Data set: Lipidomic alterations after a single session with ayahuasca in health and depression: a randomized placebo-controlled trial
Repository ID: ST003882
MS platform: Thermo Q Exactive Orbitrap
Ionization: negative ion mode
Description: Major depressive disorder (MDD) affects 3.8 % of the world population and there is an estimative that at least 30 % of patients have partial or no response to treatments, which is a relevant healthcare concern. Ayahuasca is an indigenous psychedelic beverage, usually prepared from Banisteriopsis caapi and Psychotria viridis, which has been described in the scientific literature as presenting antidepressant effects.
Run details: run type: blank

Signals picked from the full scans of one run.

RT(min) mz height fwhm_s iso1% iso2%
9.76 478.9858 1.0e5 10 - -
9.77 217.0172 1.6e5 64 - -
9.77 868.6063 1.6e5 4 - -
9.77 331.1765 1.3e5 23 - -
9.77 428.9155 1.3e5 7 - -
9.77 392.9056 1.3e5 9 - -
9.77 159.1027 1.2e5 5 - -
9.77 245.9972 1.2e5 9 - -
9.77 219.9992 1.1e5 10 - -
9.77 490.8731 1.0e5 7 - -
9.77 623.5624 8.0e4 8 - -
9.77 336.9517 7.8e4 4 - -
9.79 202.0296 2.7e5 6 - -
9.79 358.9464 1.1e5 18 - -
9.80 242.1763 1.9e5 73 - -
9.80 415.2340 1.7e5 34 - -
9.80 285.2075 1.3e5 20 - -
9.80 229.1081 1.1e5 20 - -
9.80 187.1342 1.1e5 8 - -
9.80 197.9632 1.1e5 10 - -
9.80 893.6114 9.7e4 7 - -
9.81 353.3427 2.3e5 34 - -
9.81 558.3023 1.6e5 17 - -
9.81 614.9846 1.1e5 7 - -
9.81 122.0329 1.0e5 12 - -
9.81 213.1135 8.2e4 6 - -
9.82 734.5538 4.0e5 20 - -
9.82 280.9743 1.6e5 61 - -
9.82 445.2440 1.4e5 37 - -
9.82 171.0201 1.3e5 18 - -
9.82 255.1240 1.0e5 6 - -
9.83 137.0274 3.9e5 3 - -
9.83 275.0264 1.1e5 7 - -
9.83 178.0956 7.5e4 6 - -
9.85 669.2576 1.2e5 14 - -
9.86 141.0124 1.5e5 5 - -
9.86 375.1665 1.4e5 4 - -
9.86 532.9817 1.3e5 7 - -
9.86 278.0009 1.2e5 12 - -
9.86 289.1294 1.1e5 11 - -
